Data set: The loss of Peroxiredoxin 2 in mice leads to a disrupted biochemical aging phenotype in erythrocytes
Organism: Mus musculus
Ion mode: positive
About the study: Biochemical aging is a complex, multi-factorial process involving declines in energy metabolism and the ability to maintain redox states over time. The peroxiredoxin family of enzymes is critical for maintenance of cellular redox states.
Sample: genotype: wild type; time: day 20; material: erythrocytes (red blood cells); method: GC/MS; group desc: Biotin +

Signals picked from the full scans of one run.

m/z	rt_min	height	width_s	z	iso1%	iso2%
263.2	3.72	5.5e5	1	-	-	-
133.1	3.72	4.8e5	1	1	8	14
175.1	3.72	4.5e5	1	1	21	27
220.2	3.72	4.0e5	1	-	-	-
71.2	3.88	3.3e5	1	-	-	-
58.1	3.88	1.5e7	1	1	4	-
115.1	3.88	2.7e6	1	1	10	-
100.1	3.88	8.3e5	1	1	11	7
78.1	3.88	4.9e5	1	1	11	4
71.0	3.88	3.9e5	2	-	-	-
86.1	3.89	4.5e6	1	1	9	2
72.1	3.89	4.3e6	1	-	-	-
69.0	3.89	2.4e6	1	-	-	-
56.1	3.89	2.0e6	1	-	-	-
183.1	3.89	1.8e6	1	1	13	-
126.0	3.89	1.6e6	1	1	10	-
57.2	3.89	1.1e6	1	-	-	-
85.2	3.89	9.0e5	1	-	-	-
169.2	3.89	7.1e5	1	1	14	-
198.2	3.89	6.2e5	1	1	9	-
70.1	3.89	6.2e5	2	-	-	-
114.5	3.89	4.3e5	2	-	-	-
281.1	3.91	3.6e5	2	1	28	19
105.1	3.91	3.4e5	1	-	-	-
75.0	3.96	7.5e5	2	-	-	-
157.1	3.96	3.5e5	1	-	-	-
129.1	3.96	3.2e5	1	-	-	-
72.1	4.03	2.9e6	1	-	-	-
126.1	4.03	9.7e5	1	1	9	3
86.1	4.03	8.8e5	1	-	-	-
58.1	4.03	7.5e5	1	-	-	-
56.1	4.03	6.0e5	1	-	-	-
71.2	4.03	3.7e5	1	-	-	-
69.1	4.04	2.6e5	3	-	-	-
98.1	4.04	2.6e5	1	-	-	-
72.1	4.08	1.5e6	1	-	-	-
146.3	4.08	7.4e5	2	-	-	-
135.1	4.08	3.2e5	2	-	-	-
73.0	4.09	2.1e7	1	1	7	5
147.1	4.09	1.4e7	1	1	16	8
174.1	4.09	3.5e6	1	1	18	9
262.2	4.09	3.1e6	1	1	29	18
151.1	4.09	2.9e6	1	1	16	7
77.0	4.09	2.6e6	1	1	8	4
100.0	4.09	1.6e6	1	1	12	8
266.2	4.09	1.4e6	1	1	23	12
145.9	4.09	1.2e6	1	-	-	-
131.0	4.09	1.1e6	1	-	-	-
221.1	4.09	7.6e5	1	1	22	28
59.1	4.09	5.4e5	1	-	-	-
133.1	4.09	5.0e5	1	1	16	-
117.0	4.09	4.8e5	1	1	13	24
168.2	4.09	4.6e5	1	1	12	-
150.1	4.09	4.4e5	1	-	-	-
265.3	4.09	4.1e5	1	-	-	-
158.0	4.09	3.9e5	1	-	-	-
132.2	4.09	3.8e5	1	-	-	-
76.1	4.09	3.7e5	1	-	-	-
173.1	4.09	3.5e5	1	-	-	-
58.1	4.09	2.9e5	1	-	-	-
224.2	4.09	2.8e5	1	1	22	-
316.0	4.09	2.7e5	1	-	-	-
145.3	4.09	4.1e5	1	-	-	-
72.2	4.15	3.5e5	2	-	-	-
207.1	4.16	1.2e6	1	1	23	12
86.1	4.22	8.6e5	1	1	13	3
207.1	4.32	9.8e5	2	1	18	18
174.1	4.34	7.2e5	2	1	10	6
130.1	4.34	5.5e5	1	-	-	-
146.2	4.36	6.6e5	2	-	-	-
73.0	4.37	2.1e7	1	1	9	10
147.1	4.37	1.8e7	1	1	13	8
117.0	4.37	1.2e7	1	1	10	5
191.2	4.37	3.1e6	1	1	24	9
190.2	4.37	2.2e6	1	-	-	-
66.1	4.37	2.0e6	1	-	-	-
133.1	4.37	1.1e6	1	-	-	-
88.1	4.37	9.6e5	1	1	12	2
59.1	4.37	9.6e5	1	-	-	-
145.5	4.37	8.0e5	1	-	-	-
131.1	4.37	7.1e5	1	-	-	-
219.1	4.37	5.7e5	1	1	24	13
101.1	4.37	5.1e5	1	-	-	-
71.2	4.37	5.1e5	1	-	-	-
55.1	4.37	4.7e5	2	-	-	-
144.5	4.37	3.7e5	1	-	-	-
115.0	4.37	3.3e5	1	-	-	-
102.1	4.37	3.0e5	1	-	-	-
66.9	4.37	2.9e5	1	-	-	-
72.0	4.37	1.0e6	1	-	-	-
116.0	4.37	7.3e5	2	-	-	-
58.1	4.37	4.7e5	1	-	-	-
61.1	4.37	3.1e5	1	1	9	17
221.1	4.43	4.6e5	1	1	17	14
73.0	4.47	1.5e7	1	1	8	5
103.0	4.47	3.1e6	1	1	8	4
147.1	4.47	2.9e6	2	1	15	10
192.1	4.47	1.9e6	1	1	18	11
77.0	4.47	1.6e6	1	1	9	3
188.2	4.47	6.8e5	2	-	-	-
272.2	4.47	5.6e5	1	-	-	-
100.0	4.47	5.4e5	1	-	-	-
242.2	4.47	4.2e5	1	1	19	12
102.0	4.47	3.0e5	1	-	-	-
71.1	4.47	2.8e5	1	-	-	-
146.2	4.47	2.6e5	1	-	-	-
71.9	4.47	7.6e5	1	-	-	-
56.1	4.47	4.7e5	2	-	-	-
59.1	4.47	3.5e5	1	-	-	-
191.1	4.47	2.9e5	1	-	-	-
143.1	4.70	2.5e6	1	1	13	6
188.2	4.70	5.8e5	1	1	14	-
70.1	4.70	5.4e5	1	-	-	-
59.1	4.70	3.0e5	1	-	-	-
75.0	4.70	8.7e5	1	-	-	-
142.3	4.70	3.2e5	2	-	-	-
82.9	4.74	3.6e5	2	-	-	-
51.0	4.74	3.5e5	1	-	-	-
86.1	4.74	1.8e8	1	1	5	-
198.1	4.74	2.3e7	1	1	12	4
72.0	4.74	1.1e7	1	-	-	-
57.1	4.74	8.6e6	1	-	-	-
84.0	4.74	4.6e6	1	-	-	-
130.1	4.74	3.6e6	1	1	17	6
71.1	4.74	3.0e6	1	-	-	-
255.2	4.74	2.3e6	1	1	19	6
76.0	4.74	2.2e6	2	-	-	-
59.1	4.74	2.2e6	1	-	-	-
113.1	4.74	1.4e6	2	1	11	-
270.2	4.74	8.2e5	2	1	16	3
149.1	4.74	7.5e5	1	1	15	7
118.9	4.74	4.4e5	1	-	-	-
269.2	4.74	3.3e5	1	-	-	-
96.1	4.74	3.0e5	2	-	-	-
195.0	4.74	2.9e5	2	-	-	-
73.0	4.75	7.4e7	1	1	8	6
77.0	4.75	2.1e7	1	1	10	4
85.0	4.75	1.9e7	2	-	-	-
58.1	4.75	1.5e7	1	-	-	-
56.1	4.75	1.3e7	1	-	-	-
70.1	4.75	8.5e6	1	-	-	-
127.1	4.75	5.6e6	1	1	10	4
120.0	4.75	4.9e6	1	1	10	5
69.0	4.75	3.6e6	1	-	-	-
170.1	4.75	2.6e6	2	1	10	4
55.1	4.75	1.9e6	1	-	-	-
196.8	4.75	1.3e6	2	-	-	-
54.1	4.75	1.3e6	1	-	-	-
63.1	4.75	1.1e6	1	-	-	-
143.1	4.75	1.1e6	1	-	-	-
99.1	4.75	8.8e5	1	-	-	-
83.1	4.75	8.8e5	2	-	-	-
100.1	4.75	7.5e5	1	-	-	-
50.4	4.75	7.0e5	1	-	-	-
195.5	4.75	6.4e5	2	-	-	-
107.0	4.75	6.3e5	1	-	-	-
126.1	4.75	6.3e5	1	-	-	-
68.2	4.75	5.9e5	2	-	-	-
97.1	4.75	5.3e5	1	-	-	-
81.1	4.75	4.9e5	1	-	-	-
104.1	4.75	4.4e5	2	-	-	-
53.1	4.75	4.2e5	1	-	-	-
169.3	4.75	4.2e5	2	-	-	-
60.1	4.75	3.2e5	2	-	-	-
135.0	4.75	3.2e5	1	-	-	-
62.1	4.75	3.1e5	1	-	-	-
90.1	4.75	2.9e5	2	-	-	-
144.1	4.75	2.8e5	1	-	-	-
145.2	4.75	2.7e5	1	-	-	-
116.1	4.76	5.7e6	1	1	12	-
147.1	4.76	1.4e6	2	-	-	-
148.1	4.76	3.4e5	2	-	-	-
170.2	4.78	4.3e5	1	1	12	-
82.1	4.86	6.5e5	1	-	-	-
81.2	4.86	4.3e5	1	-	-	-
75.0	4.87	1.1e6	1	-	-	-
55.1	4.87	8.4e5	1	-	-	-
67.1	4.87	8.1e5	1	1	7	-
59.1	4.87	3.9e5	1	-	-	-
83.1	4.87	2.7e5	1	-	-	-
143.1	4.89	1.8e6	1	1	18	9
73.0	4.89	2.6e6	1	-	-	-
70.1	4.89	4.3e5	1	-	-	-
188.2	4.89	4.0e5	2	1	16	-
59.1	4.89	4.0e5	1	1	11	-
74.1	4.89	3.8e5	1	-	-	-
72.1	4.90	3.0e5	2	-	-	-
195.3	4.90	3.6e5	2	1	10	-
102.1	4.92	1.5e6	1	1	15	5
147.1	4.92	1.2e6	2	-	-	-
101.5	4.92	5.8e5	1	-	-	-
148.1	4.92	3.0e5	1	-	-	-
74.1	4.93	2.8e5	2	-	-	-
72.3	5.02	4.5e5	3	-	-	-
130.0	5.02	4.5e5	1	-	-	-
188.3	5.02	3.7e5	1	1	15	-
174.2	5.02	3.0e5	1	1	22	-
267.1	5.04	3.4e5	1	1	13	18
158.1	5.09	4.7e5	1	-	-	-
86.2	5.11	1.2e6	1	1	8	-
